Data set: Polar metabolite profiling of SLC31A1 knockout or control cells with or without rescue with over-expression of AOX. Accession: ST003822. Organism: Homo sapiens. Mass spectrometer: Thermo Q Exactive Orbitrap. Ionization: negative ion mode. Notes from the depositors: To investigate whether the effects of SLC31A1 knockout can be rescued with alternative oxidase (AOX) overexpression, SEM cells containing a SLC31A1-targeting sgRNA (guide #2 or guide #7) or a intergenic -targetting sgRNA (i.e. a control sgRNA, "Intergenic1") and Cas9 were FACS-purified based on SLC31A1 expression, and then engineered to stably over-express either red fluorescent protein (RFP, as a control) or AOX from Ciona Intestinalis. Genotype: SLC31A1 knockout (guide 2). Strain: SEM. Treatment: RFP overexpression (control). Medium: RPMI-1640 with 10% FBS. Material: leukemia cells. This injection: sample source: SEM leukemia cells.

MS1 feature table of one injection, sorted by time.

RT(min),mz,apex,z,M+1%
9.20,292.068,6.2e5,1,20
9.20,235.046,4.3e5,1,24
9.20,333.047,2.0e5,-,-
9.20,149.046,2.0e5,-,-
9.20,361.078,2.0e5,-,-
9.20,274.057,1.8e5,-,-
9.20,262.066,1.6e5,-,-
9.20,355.052,1.5e5,-,-
9.20,365.074,1.4e5,-,-
9.20,279.073,1.4e5,-,-
9.20,408.060,1.0e5,-,-
9.20,319.031,9.5e4,-,-
9.20,327.034,9.3e4,-,-
9.22,375.038,1.5e6,-,-
9.22,257.982,5.6e5,-,-
9.22,293.052,4.9e5,-,-
9.22,571.000,3.4e5,-,-
9.22,499.095,1.2e5,-,-
9.22,397.965,1.2e5,-,-
9.22,259.986,1.2e5,-,-
9.22,381.049,1.1e5,-,-
9.22,571.054,7.4e4,-,-
9.23,393.049,9.3e5,-,-
9.23,254.991,6.7e5,1,4
9.23,337.042,5.7e5,1,7
9.23,221.030,5.2e5,-,-
9.23,197.007,4.9e5,-,-
9.23,279.939,4.2e5,-,-
9.23,157.124,4.0e5,-,-
9.23,460.079,3.5e5,-,-
9.23,259.046,3.4e5,-,-
9.23,302.052,3.0e5,-,-
9.23,682.133,2.2e5,1,20
9.23,523.074,1.9e5,-,-
9.23,395.064,1.7e5,-,-
9.23,317.033,1.7e5,-,-
9.23,315.013,1.6e5,-,-
9.23,481.084,1.5e5,-,-
9.23,285.026,1.5e5,-,-
9.23,360.027,1.5e5,-,-
9.23,417.067,1.2e5,-,-
9.23,418.069,1.2e5,-,-
9.23,408.114,1.1e5,-,-
9.23,365.056,1.1e5,-,-
9.23,399.078,1.1e5,-,-
9.23,362.026,9.8e4,-,-
9.23,310.079,9.4e4,-,-
9.23,260.993,8.9e4,-,-
9.23,426.098,8.4e4,-,-
9.23,410.029,8.4e4,-,-
9.25,251.041,4.2e5,-,-
9.25,181.992,4.1e5,-,-
9.25,345.083,2.0e5,-,-
9.25,123.009,1.9e5,-,-
9.25,118.030,1.5e5,-,-
9.25,459.059,1.3e5,-,-
9.25,366.971,1.2e5,-,-
9.25,243.051,1.2e5,-,-
9.25,575.109,1.2e5,-,-
9.25,296.071,1.0e5,-,-
9.28,121.030,5.1e5,-,-
9.28,213.982,4.5e5,-,-
9.28,278.947,3.4e5,-,-
9.28,148.994,2.9e5,-,-
9.28,178.992,2.6e5,-,-
9.28,126.020,2.2e5,-,-
9.28,233.031,1.8e5,-,-
9.28,262.057,1.2e5,-,-
9.28,278.003,9.4e4,-,-
9.28,407.045,9.4e4,-,-
9.28,271.046,8.8e4,-,-
9.28,521.115,7.5e4,-,-
9.28,396.087,7.3e4,-,-
9.30,331.032,3.2e5,-,-
9.30,369.057,2.8e5,-,-
9.30,199.025,2.7e5,-,-
9.30,535.027,2.2e5,-,-
9.30,205.036,1.7e5,-,-
9.30,116.983,1.5e5,-,-
9.30,515.088,1.2e5,-,-
9.30,427.075,1.2e5,-,-
9.30,227.202,1.1e5,-,-
9.30,389.035,1.1e5,-,-
9.30,261.026,8.6e4,-,-
9.30,241.036,8.5e4,-,-
9.30,262.018,8.4e4,-,-
9.30,279.036,7.7e4,-,-
9.33,76.970,5.3e5,-,-
9.33,139.004,3.3e5,-,-
9.33,248.050,2.1e5,-,-
9.33,451.091,2.0e5,-,-
9.33,505.064,1.9e5,-,-
9.33,467.104,1.9e5,-,-
9.33,497.077,1.4e5,-,-
9.33,246.023,1.4e5,-,-
9.33,488.074,1.4e5,-,-
9.33,362.110,1.1e5,-,-
9.33,250.093,7.8e4,-,-
9.35,175.035,8.8e5,-,-
9.35,165.020,3.8e5,-,-
